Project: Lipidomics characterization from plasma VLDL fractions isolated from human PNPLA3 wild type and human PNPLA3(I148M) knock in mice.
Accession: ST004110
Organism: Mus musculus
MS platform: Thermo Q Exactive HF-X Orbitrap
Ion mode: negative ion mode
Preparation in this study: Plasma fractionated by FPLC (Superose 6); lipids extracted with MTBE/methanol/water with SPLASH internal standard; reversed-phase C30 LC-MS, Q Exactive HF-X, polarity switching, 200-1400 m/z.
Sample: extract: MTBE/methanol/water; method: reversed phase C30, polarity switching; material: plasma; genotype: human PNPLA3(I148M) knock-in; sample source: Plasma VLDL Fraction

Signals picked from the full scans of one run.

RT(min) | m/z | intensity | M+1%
10.02 | 249.0020 | 2.6e5 | -
10.04 | 249.0450 | 8.3e5 | -
10.11 | 249.0430 | 7.2e5 | -
10.20 | 701.5856 | 2.8e5 | -
10.32 | 249.0503 | 4.9e5 | -
10.35 | 249.0427 | 7.1e5 | -
10.36 | 248.8999 | 8.5e5 | -
10.41 | 248.9494 | 2.4e5 | -
10.41 | 248.8953 | 2.3e5 | -
10.48 | 248.9538 | 3.9e5 | -
10.51 | 248.9014 | 8.9e5 | -
10.51 | 249.0019 | 3.2e5 | -
10.66 | 248.9056 | 4.2e5 | -
10.67 | 249.0438 | 8.6e5 | -
10.70 | 248.9449 | 3.0e5 | -
10.86 | 249.0504 | 4.2e5 | -
10.97 | 845.5898 | 2.8e5 | 49
11.05 | 248.9004 | 8.2e5 | -
11.16 | 249.0451 | 8.4e5 | -
11.16 | 248.9052 | 4.8e5 | -
11.32 | 346.8722 | 2.4e6 | -
11.32 | 348.8699 | 1.8e6 | -
11.32 | 248.9023 | 8.3e5 | -
11.32 | 350.8675 | 2.9e5 | -
11.32 | 562.8747 | 2.7e5 | -
11.33 | 249.0405 | 3.5e5 | -
11.39 | 248.9583 | 1.1e6 | -
11.42 | 248.9047 | 6.4e5 | -
11.47 | 249.0464 | 8.8e5 | -
11.56 | 248.8980 | 7.6e5 | -
11.66 | 249.0409 | 4.1e5 | -
11.82 | 212.9105 | 3.3e5 | -
11.91 | 249.0059 | 3.2e5 | -
11.94 | 248.8980 | 6.9e5 | -
11.94 | 248.9450 | 3.1e5 | -
11.98 | 560.8764 | 4.2e5 | -
12.00 | 249.0491 | 6.2e5 | -
12.00 | 798.6080 | 5.7e5 | -
12.01 | 828.5637 | 2.8e5 | 33
12.07 | 350.8676 | 2.8e5 | -
12.10 | 248.9930 | 5.4e5 | -
12.10 | 777.6355 | 2.2e5 | -
12.14 | 747.5681 | 3.1e5 | 54
12.17 | 850.5624 | 1.2e6 | 47
12.19 | 797.6043 | 9.9e5 | -
12.20 | 719.5880 | 3.5e5 | -
12.22 | 729.6169 | 3.5e6 | 55
12.22 | 709.6479 | 7.0e5 | 45
12.22 | 584.8410 | 2.9e5 | -
12.22 | 248.9494 | 2.7e5 | -
12.22 | 506.8718 | 2.7e5 | -
12.22 | 262.0751 | 2.5e5 | -
12.23 | 504.9007 | 9.9e5 | -
12.23 | 506.8974 | 6.5e5 | 21
12.23 | 550.8804 | 5.7e5 | -
12.23 | 536.8642 | 5.3e5 | 19
12.23 | 248.8966 | 5.3e5 | -
12.23 | 484.9550 | 5.0e5 | -
12.23 | 482.9577 | 4.9e5 | -
12.23 | 500.9066 | 4.0e5 | -
12.23 | 248.9408 | 3.6e5 | -
12.23 | 466.9449 | 3.0e5 | -
12.23 | 556.8708 | 2.7e5 | -
12.23 | 460.8920 | 2.2e5 | -
12.25 | 516.9188 | 7.2e5 | -
12.25 | 280.9400 | 6.0e5 | -
12.25 | 384.9358 | 4.9e5 | -
12.25 | 458.8948 | 3.6e5 | -
12.25 | 542.8557 | 2.6e5 | -
12.25 | 472.9107 | 2.1e5 | -
12.26 | 494.8528 | 2.1e5 | -
12.28 | 396.8914 | 8.1e5 | -
12.28 | 552.8772 | 7.3e5 | 18
12.28 | 398.8867 | 3.6e5 | -
12.28 | 456.9606 | 2.9e5 | -
12.28 | 480.9610 | 2.2e5 | -
12.29 | 426.9682 | 1.3e6 | 10
12.29 | 502.9034 | 9.3e5 | -
12.29 | 518.9159 | 8.2e5 | -
12.29 | 468.9421 | 6.6e5 | -
12.29 | 520.9126 | 6.3e5 | 17
12.29 | 470.9391 | 5.7e5 | 21
12.29 | 280.9830 | 4.8e5 | -
12.29 | 383.0800 | 4.3e5 | -
12.29 | 293.1763 | 3.6e5 | 18
12.29 | 248.9973 | 3.2e5 | -
12.29 | 492.8564 | 2.7e5 | -
12.29 | 588.8356 | 2.7e5 | -
12.29 | 486.9521 | 2.4e5 | -
12.29 | 490.8588 | 2.4e5 | -
12.31 | 538.8610 | 6.6e5 | 20
12.31 | 586.8381 | 3.8e5 | -
12.31 | 514.9219 | 3.3e5 | -
12.31 | 456.8978 | 3.0e5 | -
12.31 | 850.6273 | 2.6e5 | 47
12.31 | 548.8830 | 2.4e5 | -
12.31 | 504.8757 | 2.2e5 | -
12.32 | 782.6398 | 5.0e6 | 52
12.32 | 248.9043 | 6.6e5 | -
12.32 | 249.0066 | 3.0e5 | -
12.33 | 248.9013 | 8.8e5 | -
12.33 | 249.0419 | 6.8e5 | -
12.33 | 781.6335 | 3.0e5 | -
12.38 | 740.5483 | 8.1e6 | 41
12.38 | 739.5418 | 5.3e5 | -
12.39 | 248.9536 | 3.9e5 | -
12.39 | 808.5358 | 3.1e5 | 42
12.41 | 249.0029 | 2.8e5 | -
12.50 | 249.0418 | 5.4e5 | -
12.57 | 826.5625 | 1.6e6 | 59
12.57 | 346.8721 | 1.5e6 | -
12.57 | 348.8699 | 1.1e6 | -
12.57 | 249.0460 | 8.2e5 | -
12.57 | 356.9012 | 5.6e5 | -
12.57 | 560.8764 | 3.8e5 | -
12.57 | 312.9113 | 2.2e5 | -
12.57 | 350.8675 | 2.2e5 | -
12.60 | 248.8974 | 6.4e5 | -
12.62 | 249.0019 | 2.8e5 | -
12.66 | 248.9407 | 3.3e5 | -
12.66 | 852.5770 | 2.2e5 | 52
12.70 | 248.9449 | 2.8e5 | -
12.79 | 249.0492 | 6.4e5 | -
12.82 | 802.5622 | 3.0e6 | 48
12.87 | 296.9820 | 2.5e5 | -
12.88 | 249.0462 | 8.8e5 | -
12.88 | 828.5778 | 2.4e5 | 69
12.92 | 248.9049 | 6.7e5 | -
12.98 | 249.0502 | 5.0e5 | -
13.00 | 316.9484 | 2.4e5 | -
13.03 | 249.0408 | 4.1e5 | -
13.04 | 348.8698 | 1.0e6 | -
13.06 | 346.8722 | 1.5e6 | -
13.06 | 560.8765 | 3.8e5 | -
13.06 | 249.0060 | 3.2e5 | -
13.10 | 248.9407 | 2.9e5 | -
13.16 | 502.9034 | 2.8e5 | -
13.16 | 536.9296 | 2.1e5 | -
13.17 | 797.6061 | 2.5e7 | 45
13.17 | 329.1083 | 2.0e6 | -
13.17 | 796.5999 | 1.8e6 | -
13.17 | 426.9682 | 8.3e5 | 12
13.17 | 504.9004 | 3.2e5 | -
13.17 | 518.9160 | 2.6e5 | -
13.17 | 737.5833 | 2.4e5 | 42
13.17 | 343.1241 | 2.3e5 | -
13.19 | 865.5935 | 9.9e5 | 52
13.19 | 470.9392 | 2.5e5 | -
13.19 | 468.9421 | 2.3e5 | -
13.19 | 516.9188 | 2.3e5 | -
13.19 | 584.9063 | 2.2e5 | -
13.20 | 371.1189 | 4.3e5 | -
13.20 | 933.5812 | 3.6e5 | 48
13.20 | 618.8678 | 2.2e5 | -
13.22 | 330.1120 | 2.8e5 | 24
13.23 | 620.8648 | 2.7e5 | -
13.26 | 572.8881 | 2.7e5 | -
13.26 | 586.9035 | 2.4e5 | -
13.26 | 622.8620 | 2.2e5 | -
13.26 | 372.1140 | 2.1e5 | -
13.28 | 606.8492 | 2.5e5 | -
13.28 | 604.8520 | 2.2e5 | -
13.30 | 249.0061 | 3.0e5 | -
13.37 | 248.9404 | 2.7e5 | -
13.42 | 248.9013 | 8.6e5 | -
13.44 | 350.8676 | 2.2e5 | -
13.50 | 709.5536 | 1.6e6 | 55
13.51 | 346.8722 | 1.7e6 | -
13.51 | 348.8699 | 1.3e6 | -
13.51 | 562.8747 | 2.6e5 | -
13.54 | 248.8968 | 5.3e5 | -
13.66 | 358.8992 | 2.7e5 | -
13.68 | 248.9536 | 4.8e5 | -
13.68 | 249.0020 | 3.0e5 | -
13.68 | 212.9105 | 2.6e5 | -
13.69 | 249.0450 | 8.6e5 | -
13.79 | 249.0413 | 5.3e5 | -
13.79 | 248.9408 | 3.6e5 | -
13.84 | 346.8722 | 1.6e6 | -
13.84 | 560.8760 | 3.0e5 | -
13.84 | 350.8677 | 2.6e5 | -
13.84 | 358.8992 | 2.4e5 | -
13.88 | 663.5695 | 3.0e5 | 50
13.91 | 248.8974 | 6.5e5 | -
13.96 | 878.5939 | 3.9e5 | 53
14.15 | 804.5780 | 9.2e5 | 51
14.16 | 248.9022 | 8.0e5 | -
14.16 | 249.0412 | 4.7e5 | -
14.18 | 249.0491 | 6.0e5 | -
14.22 | 248.8985 | 7.1e5 | -
14.22 | 249.0022 | 2.9e5 | -
14.24 | 248.9449 | 3.0e5 | -
14.31 | 249.0491 | 6.5e5 | -
14.38 | 854.5936 | 9.4e5 | 60
14.47 | 249.0447 | 7.8e5 | -
14.47 | 248.9062 | 2.8e5 | -
14.49 | 1027.8681 | 2.5e6 | 75
14.50 | 1095.8557 | 4.3e5 | 71
14.50 | 1017.8386 | 2.4e5 | 78
14.54 | 248.8991 | 7.6e5 | -
